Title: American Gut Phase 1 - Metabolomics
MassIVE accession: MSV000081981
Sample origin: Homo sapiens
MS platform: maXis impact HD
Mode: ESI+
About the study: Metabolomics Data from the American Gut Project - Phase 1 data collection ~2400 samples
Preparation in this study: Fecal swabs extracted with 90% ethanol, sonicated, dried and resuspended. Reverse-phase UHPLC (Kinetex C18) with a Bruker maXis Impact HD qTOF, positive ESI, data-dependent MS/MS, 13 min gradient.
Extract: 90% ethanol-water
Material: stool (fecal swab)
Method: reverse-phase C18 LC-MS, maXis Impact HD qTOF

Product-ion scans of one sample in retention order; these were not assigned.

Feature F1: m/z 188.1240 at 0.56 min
#m/z	Abundance
86.0966	999
98.9719	390
112.0844	356
129.1053	423
133.0988	373
141.1019	508
142.1210	779
144.1052	423
147.1097	390
153.9594	542
163.9464	914
165.0418	406
170.9963	356
181.9502	457
188.1263	593

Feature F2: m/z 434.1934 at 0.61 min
#m/z	Abundance
215.1202	71
226.9579	57
286.0571	65
310.9703	60
319.0117	57
323.1562	117
332.1124	71
351.0438	76
354.8630	46
368.1850	68
368.2253	62
369.0917	84
370.9509	81
374.1726	98
391.1357	60
401.1925	68
405.0978	95
414.1302	49
417.1721	106
424.0022	46
432.2538	52
432.2841	54
434.1904	999

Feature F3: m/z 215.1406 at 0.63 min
#m/z	Abundance
116.0703	999
134.0756	63
143.0016	71
170.9109	65
173.9620	63
182.0946	91
190.9876	91
198.1349	83
199.0411	51
207.0190	71
215.1377	418

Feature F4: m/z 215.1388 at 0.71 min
#m/z	Abundance
86.0950	60
88.1095	60
116.0701	819
117.0562	60
117.0735	55
118.0872	65
120.0485	92
124.0728	74
125.9857	53
149.1544	81
149.9790	39
165.9066	65
171.0830	44
171.1448	69
194.0197	46
200.1331	48
215.1421	999

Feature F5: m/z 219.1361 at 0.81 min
#m/z	Abundance
86.0951	53
95.0827	61
132.1014	262
133.1043	154
172.1277	73
173.1278	312
176.0713	89
194.9427	120
201.1272	148
214.9956	87
217.1604	78
219.1326	999

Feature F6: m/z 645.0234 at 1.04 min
#m/z	Abundance
133.0318	477
309.1024	545
320.8647	454
323.2335	454
355.7559	522
360.9665	568
364.9099	454
391.1411	727
433.1165	522
461.8939	999
468.9057	522
496.9679	681
501.5410	817
547.2234	908
602.0036	363
622.0394	954
642.2984	568
643.0912	568

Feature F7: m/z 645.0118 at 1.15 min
#m/z	Abundance
167.0953	421
175.0378	250
245.0798	394
310.0283	342
362.8582	289
377.1482	237
403.2028	289
422.6951	289
456.9397	368
476.0777	394
492.9819	316
507.1590	408
543.0516	250
545.1234	263
546.0099	355
567.8956	618
578.0844	223
579.9568	460
580.6678	263
602.1102	276
631.0325	552
643.2364	289
645.0192	999

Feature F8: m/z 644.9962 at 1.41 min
#m/z	Abundance
199.9495	640
239.8407	513
242.9381	666
255.9575	513
333.1209	615
400.0638	461
407.3411	538
455.0123	640
471.0031	538
483.8485	717
536.2977	769
584.6769	487
619.8379	999
643.2289	948

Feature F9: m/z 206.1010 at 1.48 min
#m/z	Abundance
115.0544	18
117.0539	44
118.0659	142
120.9545	24
130.0633	20
131.0665	30
132.0780	45
143.0587	25
144.0476	41
144.0829	179
146.0604	536
147.0598	44
149.0615	23
155.0607	14
159.0941	49
163.9225	17
170.0576	45
186.9632	17
188.0710	999
189.0738	178

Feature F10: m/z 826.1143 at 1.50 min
#m/z	Abundance
146.0588	96
188.0669	128
188.0842	118
205.0957	217
206.1005	109
227.9254	64
261.9479	99
287.1180	93
334.9340	70
351.1473	54
352.9095	96
391.9741	61
393.9625	80
495.0136	86
501.9640	89
520.8971	70
563.7783	83
621.9664	134
622.0327	999
623.0328	265
647.7838	67
656.6567	54
712.0442	61
732.2656	64
732.9557	83
740.0123	80
777.6633	64
789.9030	67

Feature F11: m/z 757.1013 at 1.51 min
#m/z	Abundance
140.0717	116
141.0769	144
243.9445	92
288.9315	86
393.9669	75
401.0596	86
449.0220	72
450.7678	89
457.9919	72
498.1716	72
505.7981	99
566.7811	75
569.4891	82
582.8464	79
598.7822	99
619.9937	75
634.7626	130
644.0087	999
644.1226	82
645.0141	222
647.2326	75
649.5427	103
652.5775	113
658.0571	120
665.8484	82
720.8207	75
729.9313	140
750.9668	86

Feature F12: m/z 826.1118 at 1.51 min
#m/z	Abundance
142.0636	60
146.0601	42
188.0718	176
202.0800	44
205.0960	220
266.9330	47
289.9376	44
291.9400	47
329.9597	76
331.9650	81
335.9127	42
353.9581	86
374.9307	62
411.9914	46
412.2262	49
416.9728	47
417.9078	44
445.0261	46
538.9562	49
561.9529	76
600.9748	49
621.2169	51
622.0312	999
623.0254	51
659.8417	47
741.3926	47
752.8849	70
770.6956	49

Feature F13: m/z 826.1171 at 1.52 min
#m/z	Abundance
143.0764	39
188.0712	442
188.8377	39
198.9733	65
205.0956	211
232.9239	53
288.0791	39
312.0592	60
334.8827	42
369.9702	58
382.0888	54
411.9723	51
417.3851	49
431.0112	54
455.9842	49
478.9745	39
515.0886	42
540.0141	58
582.3052	44
621.9791	135
622.0275	999
622.2244	56
623.0286	79
644.0103	42
671.1716	39
694.1460	53
765.6431	56
787.9976	46

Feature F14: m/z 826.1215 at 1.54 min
#m/z	Abundance
145.0809	65
188.0690	291
189.0750	49
205.0991	185
206.2191	86
207.0954	68
228.9221	81
246.9209	70
269.9393	49
274.9315	65
290.9271	81
314.9510	62
336.8224	68
393.9710	138
400.0195	83
413.9894	52
425.9816	70
442.9081	127
490.8239	70
520.0078	91
568.0693	73
609.1494	60
622.0262	999
623.0363	148
647.4574	107
649.9232	55
734.4893	57
807.5451	70

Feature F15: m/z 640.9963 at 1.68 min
#m/z	Abundance
267.0112	486
280.9356	675
288.9451	486
301.9649	810
320.9188	621
341.9727	729
346.9821	621
360.9405	648
371.9642	675
413.0876	675
441.0804	594
495.9460	594
504.7607	594
557.1883	513
566.4787	756
585.2434	486
594.4117	594
596.9148	810
597.4182	702
602.0336	999
623.8460	486
636.2781	513

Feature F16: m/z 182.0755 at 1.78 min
#m/z	Abundance
81.0327	99
97.9702	258
111.9487	84
111.9718	75
113.9615	81
123.0450	153
124.9560	48
137.0258	84
137.0525	114
140.9480	54
141.9588	138
142.1399	66
152.9975	78
157.9708	87
158.9790	87
159.9688	399
161.0448	78
165.0314	78
165.0550	999

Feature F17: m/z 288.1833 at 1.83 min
#m/z	Abundance
76.0398	215
113.0587	343
143.1193	999
154.0536	313
155.0822	294
157.9662	196
171.1199	627
175.9808	245
189.0483	284
197.0000	333
199.0751	264
202.8964	186
217.1317	362
230.9347	304
231.0883	480
238.0626	225
242.9818	264
251.1298	313
263.8988	235
278.1615	274
282.8977	215

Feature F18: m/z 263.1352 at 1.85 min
#m/z	Abundance
132.0592	34
160.0535	23
191.0129	36
194.1222	35
198.9263	24
207.0513	28
212.9837	41
219.0018	41
220.9411	41
226.1297	40
239.0235	32
246.1347	25
261.1317	999
263.1349	390

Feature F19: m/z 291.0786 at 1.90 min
#m/z	Abundance
74.9304	84
116.0768	81
118.0876	56
137.0592	65
137.1013	53
138.9898	50
140.0706	78
159.0720	93
159.0873	103
160.0783	84
177.0485	90
189.0387	75
189.1204	100
198.9255	90
203.0588	75
207.0560	78
221.0664	140
227.1919	78
231.0844	78
244.1622	72
260.0116	106
270.1008	106
288.2048	100
289.0193	93
289.0875	999
291.0823	433

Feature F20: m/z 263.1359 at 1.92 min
#m/z	Abundance
105.9942	26
139.9826	34
144.0831	34
163.0345	38
175.0761	26
177.9372	32
189.0517	32
190.8685	37
195.0943	38
203.0352	26
206.0945	24
250.9087	28
261.1303	999
261.1764	44
263.1342	318

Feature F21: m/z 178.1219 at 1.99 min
#m/z	Abundance
85.1009	116
91.0548	93
119.0494	219
131.0011	84
132.0028	58
148.9766	87
154.9505	81
178.1248	999

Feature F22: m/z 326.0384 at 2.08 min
#m/z	Abundance
116.0649	80
121.0888	218
126.1375	104
147.0426	84
160.0570	107
164.1312	101
191.0476	107
191.1412	80
192.1076	87
192.9740	74
203.1015	74
229.0142	77
233.0390	329
239.0001	94
258.1400	87
262.0132	121
262.9639	74
265.0083	248
272.9983	77
295.0147	107
296.0849	77
297.0127	94
298.6779	137
307.1127	111
307.1632	77
308.0109	151
308.1562	171
326.0406	999

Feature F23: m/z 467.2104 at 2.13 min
#m/z	Abundance
116.0692	61
127.0521	54
131.0101	50
136.0231	50
175.0904	65
179.0867	56
192.0617	48
196.9800	56
226.1164	56
252.1464	82
281.0372	56
282.0572	63
285.1585	56
305.1465	58
329.1942	87
348.9416	65
377.0894	52
377.1126	52
385.0404	80
409.2157	58
418.0523	50
450.6632	48
451.8060	50
464.1771	84
464.2350	54
465.2059	54
465.2412	50
467.2095	999

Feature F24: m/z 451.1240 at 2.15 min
#m/z	Abundance
137.0611	122
179.0496	89
181.0971	86
257.1891	86
259.1396	89
266.7906	74
271.8174	95
273.1314	77
283.1792	65
286.0955	86
314.0860	53
332.6785	47
336.2914	77
338.9731	101
354.0511	53
368.8088	56
405.9758	59
412.0915	101
419.0845	89
430.8728	77
448.2203	77
449.2455	47
451.1217	999

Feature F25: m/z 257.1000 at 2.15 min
#m/z	Abundance
94.0647	70
109.0650	92
183.9587	58
192.0492	74
197.0334	74
197.1261	74
211.1059	52
217.0252	67
231.1478	74
234.0278	101
250.9415	77
255.2319	74
257.0992	999

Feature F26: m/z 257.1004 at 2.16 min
#m/z	Abundance
84.0797	162
84.9604	117
86.0909	59
93.0212	124
123.0412	72
130.0885	86
138.0421	124
142.0739	117
152.0656	93
179.1132	100
196.1424	131
218.8564	55
249.9437	169
257.1013	999

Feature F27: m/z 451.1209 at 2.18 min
#m/z	Abundance
86.0946	62
116.0664	53
158.0960	57
159.0928	75
189.0486	86
223.0748	64
223.1310	57
224.0006	62
253.1190	86
259.9544	53
271.0039	75
287.1423	70
323.2179	57
337.0670	55
341.2382	59
360.2023	55
380.0083	62
400.0591	64
405.1937	77
414.9595	95
417.9359	70
425.7051	139
432.1672	57
433.0637	81
449.1513	64
449.2265	73
449.2607	106
451.1254	999

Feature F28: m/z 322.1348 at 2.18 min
#m/z	Abundance
84.0813	22
95.0489	28
120.0786	52
145.0107	23
166.0865	23
171.1447	23
178.0793	35
183.0999	35
211.0505	30
221.0616	25
222.0981	26
223.1076	26
228.9115	26
232.0865	26
258.9468	33
260.0378	22
261.1216	22
262.1447	56
263.1360	25
277.0930	49
281.9810	32
291.0843	27
300.9872	21
304.1186	41
318.1672	37
320.1024	55
320.1410	999
322.1366	86

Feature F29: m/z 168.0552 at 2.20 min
#m/z	Abundance
84.9593	98
114.9716	21
126.0425	100
126.0699	16
126.9909	21
133.0145	16
133.0366	57
139.0517	164
139.0745	19
144.0007	15
144.9602	33
147.0332	26
148.0582	75
149.9670	17
150.0559	19
151.0988	49
155.0474	37
163.0265	19
168.0536	999

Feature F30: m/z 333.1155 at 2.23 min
#m/z	Abundance
86.0987	25
107.0435	16
120.0800	12
131.0643	15
133.0815	12
145.0213	20
149.0664	12
172.1168	18
174.9996	18
182.0964	14
186.1014	15
195.0854	13
203.0255	13
217.1409	19
218.1356	12
227.1935	12
233.0748	41
234.0773	12
245.1327	12
251.0841	19
270.1301	18
275.1103	100
287.0022	13
288.1980	17
299.0862	18
315.1544	33
331.2124	15
333.1151	999
